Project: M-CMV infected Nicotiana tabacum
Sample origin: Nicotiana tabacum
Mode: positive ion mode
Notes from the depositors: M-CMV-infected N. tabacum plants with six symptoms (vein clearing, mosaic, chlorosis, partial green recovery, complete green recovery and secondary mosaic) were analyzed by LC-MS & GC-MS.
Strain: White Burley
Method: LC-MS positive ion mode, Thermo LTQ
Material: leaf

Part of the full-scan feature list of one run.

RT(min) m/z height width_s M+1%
5.27 701.6 3.6e5 2 31
5.27 671.6 1.5e5 2 32
5.27 696.2 1.1e5 2 36
5.27 666.3 6.7e4 2 -
5.27 249.3 1.1e5 2 15
5.28 681.7 8.8e4 2 46
5.30 360.1 3.2e5 2 26
5.30 365.3 1.8e5 2 22
5.31 255.3 4.9e5 1 16
5.32 220.2 1.2e5 2 26
5.32 277.4 6.9e4 2 -
5.32 618.5 6.5e4 2 44
5.32 279.2 3.8e6 3 17
5.32 301.3 7.6e5 3 16
5.32 579.1 7.3e5 3 32
5.32 509.5 3.6e5 2 28
5.32 504.3 2.1e5 1 33
5.32 578.5 2.1e5 2 -
5.32 573.6 2.0e5 2 17
5.32 295.5 1.3e5 2 -
5.33 293.3 8.3e4 2 -
5.34 554.9 1.4e5 3 -
5.34 289.2 1.1e5 2 -
5.34 271.4 9.3e4 2 -
5.38 86.8 2.0e5 48 -
5.38 288.4 8.1e4 2 -
5.39 965.9 1.1e5 6 66
5.39 699.6 1.5e6 2 40
5.39 694.2 7.9e5 2 37
5.39 767.3 9.9e4 2 37
5.39 310.3 7.0e4 2 32
5.40 295.4 1.0e5 2 25
5.40 511.6 8.3e4 2 35
5.41 290.3 8.9e5 2 13
5.41 634.6 2.5e5 2 -
5.41 303.3 1.8e5 3 -
5.41 403.2 6.7e4 2 -
5.41 289.3 2.6e6 2 -
5.41 329.4 1.4e6 2 22
5.41 271.3 8.7e5 2 21
5.41 636.3 3.3e5 1 -
5.41 306.1 2.6e5 2 26
5.41 559.5 2.4e5 1 39
5.41 577.4 9.7e4 1 -
5.41 397.2 6.8e4 2 43
5.42 324.2 6.7e5 2 31
5.42 323.5 1.6e5 2 -
5.43 304.1 8.1e5 2 20
5.43 309.3 1.2e5 2 22
5.43 287.2 8.5e4 2 -
5.43 518.5 7.2e4 2 35
5.45 537.6 5.0e5 2 28
5.45 932.5 3.8e5 5 43
5.45 532.2 3.5e5 2 28
5.45 860.7 5.7e4 3 54
5.46 937.9 1.6e6 4 52
5.46 701.6 1.4e5 2 36
5.46 696.3 7.6e4 1 33
5.46 931.8 6.3e4 7 -
5.48 316.2 1.1e5 2 29
5.48 299.2 7.6e4 2 -
5.48 289.3 2.2e6 2 20
5.48 329.3 9.5e5 2 25
5.48 635.2 8.9e5 2 43
5.48 271.4 7.3e5 2 23
5.48 306.1 6.2e5 2 28
5.48 559.6 1.2e5 2 51
5.48 634.6 1.1e5 2 -
5.48 303.3 1.0e5 2 -
5.48 576.9 7.3e4 2 -
5.49 305.5 1.1e5 2 -
5.50 793.8 6.4e4 3 -
5.50 794.4 2.8e5 4 44
5.50 520.5 2.6e5 1 29
5.50 542.6 1.2e5 1 -
5.51 799.8 7.4e5 3 53
5.51 745.7 1.1e5 2 50
5.52 654.3 4.1e5 2 44
5.52 379.3 2.4e5 2 20
5.52 637.5 2.3e5 2 38
5.52 659.6 9.6e4 2 45
5.53 601.5 1.6e5 2 30
5.53 583.5 1.0e5 2 -
5.53 539.5 9.3e4 2 39
5.53 653.7 7.4e4 3 -
5.53 723.7 2.3e5 2 39
5.53 677.7 1.3e5 2 59
5.53 780.8 1.2e5 4 51
5.53 329.5 1.1e5 2 -
5.53 96.0 1.0e5 12 -
5.53 324.3 8.6e4 2 -
5.53 691.7 7.9e4 2 48
5.53 760.7 7.2e4 6 -
5.53 534.4 6.2e4 1 -
5.53 718.4 6.2e4 2 -
5.53 318.3 5.8e4 5 33
5.54 886.8 8.5e4 9 -
5.54 370.3 7.7e4 3 -
5.55 520.6 9.8e4 2 -
5.55 542.6 6.4e4 1 -
5.55 758.7 1.9e5 4 59
5.55 600.6 8.7e4 3 -
5.56 963.8 1.1e5 4 71
5.56 703.7 8.5e4 2 36
5.57 677.7 7.6e4 2 -
5.58 325.4 2.3e5 2 18
5.58 320.1 1.8e5 2 -
5.58 885.7 1.3e5 9 -
5.59 907.7 9.6e4 8 65
5.61 332.2 1.4e5 2 19
5.61 717.7 1.0e5 3 44
5.62 865.7 6.5e4 2 36
5.63 496.6 1.6e5 2 29
5.63 518.5 7.4e4 2 31
5.63 372.2 2.0e5 2 27
5.63 377.5 1.5e5 2 22
5.63 292.3 5.8e4 2 -
5.66 444.3 1.3e5 3 34
5.66 721.8 5.9e4 15 59
5.66 377.4 7.0e4 2 -
5.66 449.6 5.8e4 3 37
5.68 536.2 1.7e5 3 50
5.69 412.2 2.2e5 2 33
5.71 874.8 1.1e5 16 -
5.71 600.7 8.5e4 2 -
5.72 871.8 2.9e6 15 -
5.72 601.6 3.0e5 2 41
5.72 829.8 1.8e5 2 43
5.73 256.4 3.1e5 2 17
5.73 306.2 1.3e5 2 19
5.73 289.3 9.2e4 2 28
5.73 832.1 7.7e4 3 66
5.73 357.5 8.3e4 2 24
5.76 282.4 1.8e5 2 28
5.77 872.8 1.6e6 15 31
5.77 630.5 2.1e5 3 56
5.77 635.7 1.9e5 2 33
5.78 348.2 3.8e6 2 20
5.78 353.5 3.0e6 2 21
5.78 683.0 2.1e6 2 33
5.78 893.7 6.2e5 3 57
5.78 331.3 4.5e5 2 27
5.78 771.9 1.4e5 2 -
5.78 909.8 1.2e5 3 55
5.78 421.2 1.2e5 2 22
5.78 887.8 1.2e5 10 64
5.78 313.5 1.1e5 2 18
5.78 777.8 2.1e5 4 50
5.78 772.7 1.2e5 3 48
5.79 601.6 1.9e5 2 53
5.83 756.7 7.0e4 4 55
5.84 779.9 1.1e5 6 45
5.85 941.9 1.7e5 5 55
5.85 228.2 9.9e4 2 18
5.85 408.3 6.1e4 2 -
5.86 782.7 1.0e5 4 47
5.86 808.2 7.7e4 3 -
5.87 813.8 3.1e5 2 52
5.87 770.4 6.1e4 4 45
5.88 775.8 1.7e5 4 51
5.88 785.8 6.4e4 4 -
5.90 786.8 5.8e4 7 -
5.93 551.5 5.3e5 2 35
5.93 599.5 3.9e5 2 40
5.93 568.6 1.8e5 3 60
5.93 567.6 8.8e4 2 -
5.93 598.8 7.5e4 3 -
5.93 811.8 2.9e5 3 50
5.93 653.6 9.9e4 2 36
5.93 806.0 9.7e4 4 -
5.96 381.5 1.0e5 2 -
5.96 803.9 1.0e5 7 57
5.96 808.8 7.2e4 2 68
5.97 284.5 4.5e5 2 22
5.97 663.6 2.4e5 3 54
5.97 680.3 1.6e5 3 41
5.97 376.1 1.0e5 2 -
5.97 682.7 9.2e4 3 -
5.97 306.4 8.2e4 2 22
5.97 806.9 6.3e4 4 58
5.98 789.8 7.5e4 2 35
5.99 939.9 7.6e5 4 55
6.00 391.2 7.7e5 2 21
6.00 413.5 2.2e5 2 22
6.00 934.4 1.5e5 5 57
6.01 817.5 7.2e4 4 -
6.01 777.9 9.6e4 6 -
6.02 770.5 2.6e5 4 57
6.02 388.1 8.4e4 2 -
6.03 739.0 5.8e6 2 -
6.03 376.2 5.5e6 2 18
6.03 359.4 6.9e5 2 27
6.03 341.5 1.1e5 2 21
6.04 381.4 3.3e6 2 24
6.04 740.3 1.4e6 2 19
6.04 449.3 7.1e4 3 35
6.06 782.6 8.2e4 4 64
6.07 775.8 5.8e5 6 48
6.08 700.5 2.0e5 4 47
6.08 818.7 6.0e4 3 38
6.09 801.8 1.8e6 3 48
6.09 593.6 3.6e5 2 38
6.09 796.4 3.0e5 4 39
6.09 965.9 2.1e5 2 57
6.09 951.8 6.1e4 2 61
6.11 811.2 6.4e6 2 43
6.11 804.8 3.5e6 3 -
6.11 417.5 6.0e5 3 27
6.11 808.3 4.3e5 3 44
6.11 411.0 1.7e5 2 -
6.11 410.2 5.7e4 3 -
6.12 395.3 1.1e7 2 25
6.12 805.8 6.2e6 3 -
6.12 810.5 1.4e6 3 -
6.12 803.9 5.9e5 4 -
6.12 807.8 3.6e5 3 -
6.12 411.5 2.1e5 3 -
6.12 827.2 1.8e5 2 -
6.12 826.5 1.5e5 2 -
6.12 412.3 1.3e5 3 29
6.15 612.4 8.2e4 4 57
6.15 589.6 3.4e5 3 39
6.15 965.9 2.5e5 4 56
6.15 613.7 1.1e5 3 24
6.16 960.4 8.1e4 4 57
6.18 608.5 3.9e5 4 52
6.18 610.5 4.7e5 7 46
6.18 967.9 1.3e5 5 50
6.18 615.7 6.2e4 5 37
6.18 586.3 6.0e4 4 -
6.19 699.9 9.7e4 9 -
6.21 634.5 1.2e5 4 42
6.22 700.6 3.2e5 9 48
6.22 798.5 6.8e4 5 69
6.23 931.8 6.6e5 2 53
6.23 926.5 4.6e5 2 40
6.23 927.5 2.6e5 4 29
6.23 925.9 9.5e4 3 -
6.25 845.4 1.3e5 5 -
6.25 800.5 5.9e4 6 -
6.26 764.4 9.1e4 2 50
6.26 160.9 8.3e4 11 -
6.26 769.8 7.2e4 2 54
6.28 840.5 1.0e5 5 56
6.28 846.5 7.1e4 5 -
6.31 96.0 1.5e5 3 -
6.31 87.0 1.1e5 4 -
6.31 205.1 6.7e4 24 -
6.32 198.9 8.3e4 20 -
6.38 95.6 9.2e4 10 -
6.38 182.0 8.0e4 10 -
6.40 96.8 9.2e5 16 -
6.40 195.8 2.3e5 24 19
6.42 96.0 1.8e5 6 -
6.46 198.1 7.3e4 29 -
6.48 304.1 8.9e4 39 20
6.49 96.1 1.8e5 4 -
6.58 116.0 8.4e4 26 -
6.59 84.0 1.3e5 28 -
6.62 95.9 1.0e5 3 -
